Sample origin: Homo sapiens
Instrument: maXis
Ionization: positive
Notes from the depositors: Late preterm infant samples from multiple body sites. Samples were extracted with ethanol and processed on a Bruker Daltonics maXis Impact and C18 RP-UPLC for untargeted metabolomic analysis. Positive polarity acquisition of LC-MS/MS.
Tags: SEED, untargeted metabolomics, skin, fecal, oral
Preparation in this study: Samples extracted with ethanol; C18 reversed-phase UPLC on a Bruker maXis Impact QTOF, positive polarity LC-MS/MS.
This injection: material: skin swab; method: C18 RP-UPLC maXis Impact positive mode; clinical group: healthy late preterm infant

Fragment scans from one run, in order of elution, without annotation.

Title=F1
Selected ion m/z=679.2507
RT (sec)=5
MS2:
337.1045 [49]
338.1041 [9]
365.1360 [100]
366.1376 [22]

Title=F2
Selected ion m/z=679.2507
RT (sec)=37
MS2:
337.1051 [62]
338.1083 [13]
365.1357 [100]
366.1399 [21]
367.1402 [5]

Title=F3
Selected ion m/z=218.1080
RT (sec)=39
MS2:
77.0398 [17]
105.0438 [46]
179.0022 [61]
197.0134 [71]
215.0223 [100]
218.1114 [34]

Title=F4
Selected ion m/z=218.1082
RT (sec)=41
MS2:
105.0332 [43]
160.9847 [14]
179.0021 [22]
197.0126 [56]
215.0237 [100]
218.1092 [80]

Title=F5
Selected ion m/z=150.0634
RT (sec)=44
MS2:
77.0378 [21]
95.0492 [32]
105.0349 [100]
106.0365 [6]

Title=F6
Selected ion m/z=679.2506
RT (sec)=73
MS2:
337.1035 [55]
338.1081 [8]
339.1034 [3]
365.1372 [100]
366.1396 [24]
367.1404 [4]

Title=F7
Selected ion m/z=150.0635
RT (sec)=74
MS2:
77.0391 [15]
95.0309 [4]
95.0488 [28]
105.0103 [5]
105.0338 [100]
106.0361 [11]

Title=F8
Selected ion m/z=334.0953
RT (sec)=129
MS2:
105.0332 [33]
149.0591 [100]
150.0607 [7]
203.0565 [3]

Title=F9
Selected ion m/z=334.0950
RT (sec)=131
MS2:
105.0337 [22]
149.0249 [4]
149.0590 [100]
150.0627 [11]
197.0105 [5]

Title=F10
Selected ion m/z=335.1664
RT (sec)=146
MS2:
105.0330 [26]
137.0617 [5]
149.0613 [57]
150.0621 [33]
151.0661 [6]
167.0707 [13]
179.0014 [6]
197.0111 [5]
215.0222 [8]
303.1412 [100]
304.1406 [15]
335.1667 [31]

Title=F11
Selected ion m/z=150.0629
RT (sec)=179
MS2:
77.0384 [18]
95.0493 [24]
105.0343 [100]
106.0351 [4]
106.0499 [7]
124.9872 [5]
143.0013 [13]

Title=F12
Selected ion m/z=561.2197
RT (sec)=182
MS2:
213.0429 [9]
231.0532 [31]
249.0639 [72]
250.0665 [7]
251.1242 [3]
337.1035 [18]
387.1304 [100]
388.1331 [16]
389.1390 [3]
405.1370 [6]
527.1593 [5]

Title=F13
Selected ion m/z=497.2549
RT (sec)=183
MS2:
137.0591 [5]
181.0498 [6]
231.0541 [6]
251.1222 [4]
257.1371 [5]
265.1053 [2]
265.1409 [4]
267.1561 [36]
268.1601 [5]
269.1763 [2]
271.0934 [3]
279.1254 [3]
321.1283 [3]
323.1303 [4]
479.2436 [42]
480.2483 [11]
495.2372 [26]
497.2541 [100]

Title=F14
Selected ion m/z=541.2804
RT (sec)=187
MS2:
151.0391 [5]
167.0676 [1]
181.0494 [2]
233.0681 [2]
249.1155 [11]
267.1553 [3]
277.0967 [2]
295.1048 [1]
337.1013 [3]
453.2000 [1]
481.2575 [1]
497.2265 [6]
523.2701 [30]
524.2701 [8]
525.2776 [2]
539.1882 [2]
539.2673 [6]
541.2800 [100]

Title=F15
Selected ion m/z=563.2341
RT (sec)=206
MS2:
227.0577 [4]
245.0691 [12]
247.0924 [5]
263.0789 [22]
267.1548 [6]
301.0956 [40]
302.0968 [5]
319.1049 [100]
320.1073 [16]
321.1157 [3]
337.1050 [5]
563.2344 [9]

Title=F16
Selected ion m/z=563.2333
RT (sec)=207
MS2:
227.0562 [4]
245.0683 [14]
247.0942 [5]
263.0801 [23]
264.0834 [4]
267.1555 [9]
285.1290 [3]
301.0947 [38]
302.0982 [4]
319.1051 [100]
320.1089 [13]
321.1267 [5]
337.0990 [6]
563.2355 [6]

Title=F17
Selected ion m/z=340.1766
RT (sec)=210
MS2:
105.0317 [72]
163.0730 [100]
181.0452 [9]
189.0426 [7]
191.0296 [6]
245.0705 [9]
321.1624 [6]
337.6679 [19]
338.1100 [14]
340.1791 [21]

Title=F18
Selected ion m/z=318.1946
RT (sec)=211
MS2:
105.0324 [43]
106.0366 [15]
121.1003 [9]
135.1156 [9]
139.1108 [9]
147.0409 [11]
149.0598 [100]
150.0618 [73]
151.0677 [10]
163.1117 [7]
165.0181 [5]
165.0551 [5]
167.0320 [38]
173.0959 [6]
227.0414 [5]
245.0708 [10]
267.0721 [5]

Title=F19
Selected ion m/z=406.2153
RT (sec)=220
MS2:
89.0580 [11]
105.0317 [9]
149.0609 [8]
151.0740 [6]
174.0708 [9]
177.1127 [8]
207.0523 [12]
218.1026 [7]
233.0770 [18]
251.0812 [14]
257.0503 [7]
267.0534 [6]
277.0915 [7]
282.0797 [12]
283.0248 [9]
403.2054 [12]
403.7093 [31]
406.2153 [100]

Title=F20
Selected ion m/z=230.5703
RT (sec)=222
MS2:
56.9661 [3]
77.0383 [5]
95.0477 [12]
105.0332 [88]
106.0365 [10]
149.0587 [45]
150.0620 [6]
160.9896 [16]
163.0263 [7]
179.0004 [32]
181.0371 [4]
197.0113 [67]
198.0138 [4]
215.0219 [100]
216.0246 [8]

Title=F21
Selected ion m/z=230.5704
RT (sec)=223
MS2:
56.9658 [3]
77.0385 [6]
95.0481 [8]
105.0332 [90]
106.0376 [7]
117.0000 [4]
119.0001 [4]
145.0164 [4]
149.0589 [39]
150.0614 [5]
160.9896 [16]
163.0274 [5]
179.0008 [36]
181.0373 [5]
197.0116 [62]
198.0129 [6]
215.0215 [100]
216.0256 [7]

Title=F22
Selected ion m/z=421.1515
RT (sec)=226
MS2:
105.0326 [18]
149.0589 [100]
150.0622 [8]
211.0957 [14]
229.0743 [9]
247.0840 [25]
421.1498 [4]

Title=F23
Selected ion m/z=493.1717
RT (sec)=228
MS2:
151.0374 [4]
197.0096 [5]
215.0202 [9]
233.0791 [4]
245.0705 [3]
257.1052 [5]
263.0806 [8]
267.0519 [10]
281.1306 [5]
281.1697 [3]
283.0830 [23]
283.1511 [7]
285.0607 [13]
301.0942 [100]
302.0974 [16]
303.0302 [11]
319.1040 [23]
320.1092 [5]

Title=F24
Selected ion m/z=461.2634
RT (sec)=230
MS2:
89.0592 [13]
102.0685 [5]
105.0323 [4]
133.0855 [17]
177.1115 [6]
215.0219 [4]
233.0762 [100]
234.0825 [17]
247.0845 [4]
249.0699 [4]
249.1444 [19]
250.1497 [4]
251.1257 [4]
251.1602 [9]
263.0793 [5]
285.0602 [7]

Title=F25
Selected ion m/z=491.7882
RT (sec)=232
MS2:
89.0582 [19]
133.0856 [53]
149.0575 [15]
177.1096 [21]
233.0765 [28]
279.1546 [19]
281.1299 [20]
281.1601 [17]
283.0800 [15]
285.0623 [21]
301.0945 [100]
302.0972 [16]
303.1385 [33]
319.1065 [26]
334.0937 [17]
469.2433 [17]
489.2624 [61]
490.2716 [20]

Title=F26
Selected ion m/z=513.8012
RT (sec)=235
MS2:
89.0601 [31]
124.0826 [19]
133.0841 [48]
135.1153 [29]
144.0735 [16]
155.0994 [17]
177.1102 [25]
211.1678 [20]
215.0221 [20]
221.1406 [18]
233.0706 [22]
262.1233 [17]
303.1192 [17]
305.1345 [100]
306.1399 [15]
307.1466 [18]
511.2763 [20]
511.3239 [20]

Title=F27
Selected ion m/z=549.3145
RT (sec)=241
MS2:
89.0594 [3]
133.0844 [6]
233.0777 [14]
337.1026 [100]
338.1053 [22]
339.1096 [3]
365.1334 [6]

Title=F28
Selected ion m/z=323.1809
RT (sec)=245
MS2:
105.0330 [5]
107.0860 [5]
121.0610 [3]
163.1171 [3]
165.0894 [3]
215.0251 [3]
249.1466 [4]
305.1677 [8]
321.1312 [8]
321.1667 [12]
323.1790 [100]

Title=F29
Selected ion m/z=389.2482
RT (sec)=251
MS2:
105.0360 [2]
123.0466 [2]
125.0946 [2]
133.0967 [2]
185.0795 [2]
189.1096 [3]
203.0875 [2]
227.1269 [4]
229.0766 [2]
245.1320 [3]
248.0780 [2]
278.0948 [2]
333.1620 [3]
337.1052 [2]
342.1695 [3]
373.1906 [3]
387.2678 [2]
389.2485 [100]

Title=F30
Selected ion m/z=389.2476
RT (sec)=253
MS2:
125.0971 [3]
145.1051 [3]
189.1112 [3]
217.0832 [4]
235.0909 [2]
247.0805 [4]
251.0723 [3]
333.1631 [4]
373.1995 [3]
375.2083 [3]
387.2329 [7]
389.2478 [100]

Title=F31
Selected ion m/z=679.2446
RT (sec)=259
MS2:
335.1820 [12]
337.1038 [49]
338.1082 [14]
351.2120 [7]
365.1339 [100]
365.1926 [10]
366.1357 [22]
367.1390 [4]
367.1729 [4]
367.2030 [4]

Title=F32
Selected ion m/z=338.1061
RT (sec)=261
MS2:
99.0461 [14]
105.0699 [13]
119.0826 [12]
147.1135 [13]
149.0913 [13]
153.0876 [12]
167.0770 [16]
215.0208 [16]
335.1817 [50]
336.1833 [100]
338.1086 [64]

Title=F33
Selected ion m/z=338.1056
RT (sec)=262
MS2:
105.0327 [28]
127.0704 [13]
167.0686 [28]
169.0819 [13]
173.1333 [13]
215.0238 [23]
217.0726 [13]
255.0871 [16]
273.0991 [38]
291.1117 [32]
335.1755 [19]
336.1844 [100]
338.1024 [44]

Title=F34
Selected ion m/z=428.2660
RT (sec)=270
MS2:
93.0679 [17]
105.0336 [15]
107.0853 [15]
123.0771 [18]
151.0735 [22]
163.0773 [21]
197.0125 [24]
215.0182 [16]
247.0838 [18]
258.1003 [18]
261.1025 [16]
277.1451 [13]
295.0819 [22]
313.0956 [15]
399.1120 [20]
418.1275 [14]
426.2524 [18]
428.2668 [100]

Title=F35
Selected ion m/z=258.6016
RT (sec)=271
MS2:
95.0483 [4]
105.0326 [100]
106.0360 [11]
133.0177 [3]
160.9895 [8]
163.0741 [38]
164.0778 [6]
179.0011 [21]
197.0108 [40]
198.0139 [5]
211.0270 [4]
215.0216 [70]
216.0245 [5]
229.0388 [4]

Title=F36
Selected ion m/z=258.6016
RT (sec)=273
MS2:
95.0479 [5]
105.0324 [100]
106.0357 [9]
151.0267 [3]
160.9917 [10]
163.0747 [39]
164.0791 [5]
179.0007 [16]
197.0104 [32]
215.0212 [45]
216.0254 [5]
255.0505 [3]

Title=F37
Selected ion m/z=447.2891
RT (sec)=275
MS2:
97.1023 [2]
99.0441 [2]
121.0995 [1]
125.0956 [3]
143.1048 [2]
163.0764 [5]
179.0014 [2]
197.0127 [6]
215.0193 [6]
227.1290 [2]
247.0842 [2]
251.1269 [2]
295.0847 [3]
333.1654 [2]
335.1837 [2]
445.2172 [3]
445.2585 [3]
447.2899 [100]

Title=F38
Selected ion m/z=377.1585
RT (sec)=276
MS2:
105.0323 [15]
145.0693 [6]
160.9908 [5]
179.0008 [12]
191.0576 [10]
197.0107 [28]
197.0817 [19]
206.0842 [8]
209.0663 [10]
215.0211 [48]
216.0260 [4]
255.0541 [4]
258.0993 [100]
259.1014 [5]
277.0734 [7]
295.0831 [40]
296.0855 [5]
313.0936 [20]

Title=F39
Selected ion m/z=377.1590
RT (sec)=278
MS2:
105.0328 [20]
145.0681 [9]
160.9911 [9]
179.0000 [21]
191.0575 [8]
197.0105 [37]
197.0812 [19]
206.0878 [9]
209.0673 [12]
215.0210 [57]
216.0243 [7]
233.0321 [4]
258.0996 [100]
277.0736 [6]
295.0840 [42]
296.0889 [4]
313.0936 [27]
314.0975 [5]

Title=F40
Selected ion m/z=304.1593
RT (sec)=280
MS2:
105.0324 [32]
160.9905 [17]
178.9998 [35]
197.0109 [64]
207.0516 [10]
213.0790 [18]
215.0222 [100]
217.0738 [15]
229.0746 [17]
231.0871 [37]
247.0822 [27]
251.0935 [14]
261.1004 [11]
269.1031 [54]
271.1160 [11]
287.1156 [58]
288.1219 [13]
295.0821 [12]

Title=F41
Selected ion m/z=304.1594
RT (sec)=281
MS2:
105.0335 [24]
179.0009 [32]
191.0582 [13]
197.0111 [52]
199.0641 [10]
209.0705 [11]
213.0803 [16]
215.0214 [100]
229.0735 [16]
231.0903 [19]
247.0844 [42]
251.0928 [11]
253.1095 [11]
269.1033 [53]
270.1122 [9]
271.1161 [14]
287.1151 [83]
295.0851 [18]

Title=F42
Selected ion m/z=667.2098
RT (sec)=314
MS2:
227.1429 [6]
335.1807 [10]
335.2166 [15]
337.1024 [100]
337.1997 [3]
337.2301 [4]
338.1062 [17]
351.1823 [3]
351.2109 [6]
353.0966 [98]
353.2028 [4]
353.2283 [7]
354.1014 [20]
355.0994 [4]
489.2019 [3]
549.2293 [5]
609.2513 [13]
665.3721 [5]

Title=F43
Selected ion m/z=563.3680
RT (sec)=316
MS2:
159.1167 [2]
199.0977 [2]
209.1137 [2]
213.1083 [2]
227.1271 [2]
233.0711 [2]
261.1085 [2]
337.1029 [2]
351.1808 [2]
353.1007 [5]
353.1979 [3]
369.1894 [2]
387.2028 [2]
447.2645 [2]
505.2981 [1]
560.3173 [1]
561.3354 [14]
563.3689 [100]

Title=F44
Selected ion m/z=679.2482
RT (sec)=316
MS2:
335.2153 [7]
337.1027 [49]
337.1912 [9]
338.1047 [10]
347.1774 [5]
349.1947 [5]
351.2047 [5]
353.0979 [10]
353.1921 [7]
353.2288 [5]
365.1334 [100]
365.1895 [6]
366.1358 [21]
367.1435 [5]
369.1924 [4]
371.1717 [4]
387.1637 [11]
677.3558 [4]

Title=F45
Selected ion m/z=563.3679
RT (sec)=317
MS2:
125.0946 [2]
145.0995 [2]
175.0423 [1]
189.1125 [2]
227.1274 [4]
247.0896 [2]
261.1082 [3]
337.1016 [3]
346.1248 [2]
351.1796 [1]
353.1008 [2]
369.1912 [2]
373.1827 [2]
415.2345 [2]
447.2727 [2]
560.3080 [2]
561.3351 [16]
563.3694 [100]

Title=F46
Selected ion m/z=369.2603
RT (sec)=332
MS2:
81.0704 [41]
95.0865 [36]
105.0674 [53]
109.1001 [44]
139.0769 [34]
147.1133 [40]
229.1400 [64]
277.2137 [39]
353.1961 [52]
361.2180 [45]
367.2077 [42]
369.2586 [100]

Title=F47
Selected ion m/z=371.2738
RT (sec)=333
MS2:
81.0736 [5]
93.0679 [6]
95.0680 [5]
109.0998 [10]
147.0428 [10]
149.0583 [6]
151.1097 [5]
155.1051 [5]
173.1150 [5]
215.0216 [6]
229.1413 [7]
231.0867 [5]
263.0818 [5]
277.2140 [5]
335.1815 [5]
353.1943 [4]
369.2574 [13]
371.2723 [100]

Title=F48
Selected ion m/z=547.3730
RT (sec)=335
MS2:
125.0949 [6]
143.1040 [2]
171.0969 [2]
189.1097 [3]
217.1429 [4]
227.1256 [3]
233.0775 [6]
245.1418 [2]
261.1058 [2]
307.0909 [3]
335.2125 [2]
337.1024 [31]
338.1026 [9]
369.2231 [3]
387.2346 [6]
529.3320 [2]
545.3429 [10]
547.3754 [100]

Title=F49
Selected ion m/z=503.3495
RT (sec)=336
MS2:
125.0956 [1]
147.1165 [2]
163.0819 [1]
165.0904 [2]
233.0756 [2]
251.1581 [1]
261.1071 [4]
417.1546 [2]
501.2115 [1]
501.2879 [5]
501.3337 [13]
503.3502 [100]

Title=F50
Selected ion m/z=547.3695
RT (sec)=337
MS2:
125.0949 [7]
143.1041 [3]
171.1004 [3]
189.1119 [6]
227.1247 [2]
233.0752 [10]
245.1397 [3]
261.1097 [2]
335.2226 [4]
337.1012 [34]
338.1055 [6]
359.2387 [3]
369.2209 [2]
387.2316 [5]
529.3298 [2]
545.2650 [3]
545.3465 [14]
547.3738 [100]

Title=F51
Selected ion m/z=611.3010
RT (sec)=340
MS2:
133.0855 [5]
149.0600 [3]
171.1043 [4]
211.0916 [4]
267.1501 [6]
337.1002 [7]
351.1789 [4]
365.1301 [4]
371.2066 [6]
385.1778 [6]
423.1935 [22]
437.2109 [12]
438.2141 [5]
575.2744 [4]
608.3637 [4]
609.2457 [4]
609.3209 [13]
611.2969 [100]

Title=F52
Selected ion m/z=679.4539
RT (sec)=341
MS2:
335.2160 [14]
336.2163 [5]
337.1015 [48]
338.1031 [9]
351.2101 [5]
363.1719 [3]
365.1323 [96]
366.1374 [23]
367.1404 [7]
367.2036 [6]
369.1881 [7]
383.1687 [4]
385.1817 [7]
387.2037 [4]
677.3012 [3]
677.3802 [6]
677.4396 [10]
679.4539 [100]

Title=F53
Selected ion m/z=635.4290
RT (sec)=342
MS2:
125.0965 [2]
189.1105 [2]
203.1139 [2]
227.1235 [3]
245.1380 [2]
319.1855 [4]
321.1945 [3]
335.2153 [4]
337.0986 [5]
337.2242 [2]
341.1623 [3]
351.2081 [2]
457.3252 [2]
632.3747 [2]
633.2805 [4]
633.3464 [6]
633.4150 [21]
635.4280 [100]

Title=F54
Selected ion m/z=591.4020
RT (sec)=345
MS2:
107.0847 [2]
125.0943 [3]
171.0992 [2]
189.1096 [5]
227.1272 [9]
245.1364 [3]
261.1062 [2]
279.1562 [3]
337.1005 [7]
338.1064 [2]
351.2069 [3]
369.1904 [3]
369.2313 [3]
371.2039 [2]
387.2367 [2]
589.2896 [5]
589.3902 [19]
591.4028 [100]

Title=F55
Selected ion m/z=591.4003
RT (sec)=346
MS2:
125.0938 [3]
153.0907 [3]
189.1125 [6]
227.1254 [7]
245.1387 [4]
261.1052 [3]
279.1494 [4]
337.0989 [6]
351.1947 [2]
353.2014 [3]
369.1922 [4]
371.2096 [3]
381.1230 [2]
397.2150 [2]
589.2463 [2]
589.3281 [6]
589.3848 [29]
591.4018 [100]

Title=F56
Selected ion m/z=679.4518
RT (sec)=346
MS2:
335.2158 [11]
337.1027 [40]
337.2345 [5]
338.1062 [9]
351.2032 [5]
363.1753 [5]
365.1327 [100]
365.1919 [7]
366.1340 [23]
367.1376 [4]
367.2070 [11]
368.2097 [3]
369.1950 [4]
371.1970 [4]
383.1736 [5]
385.1902 [7]
677.4393 [16]
679.4518 [81]

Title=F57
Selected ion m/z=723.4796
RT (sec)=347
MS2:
227.1268 [3]
337.1051 [5]
365.1304 [10]
369.1887 [4]
381.1278 [10]
382.1309 [4]
387.1911 [3]
397.2124 [4]
409.1602 [8]
409.2102 [5]
409.2493 [5]
411.2334 [3]
413.1736 [4]
720.3901 [3]
721.3477 [4]
721.3780 [4]
721.4579 [21]
723.4807 [100]

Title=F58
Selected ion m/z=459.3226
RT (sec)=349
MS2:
133.0882 [3]
147.1130 [3]
457.3103 [48]
459.3253 [100]

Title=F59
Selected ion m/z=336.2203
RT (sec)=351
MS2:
105.0350 [68]
149.0595 [44]
151.1068 [21]
195.0961 [22]
197.0114 [42]
215.0212 [58]
229.0732 [38]
247.0802 [35]
285.0607 [23]
294.2442 [39]
336.2200 [100]

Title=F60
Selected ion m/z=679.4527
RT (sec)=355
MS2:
335.2159 [14]
337.1028 [30]
337.2275 [4]
338.1060 [4]
349.1464 [5]
351.1617 [4]
365.1325 [69]
365.1866 [6]
365.2263 [5]
366.1361 [14]
367.1545 [7]
367.2057 [26]
368.2078 [4]
369.1654 [5]
369.1884 [5]
385.1677 [5]
677.4366 [13]
679.4540 [100]
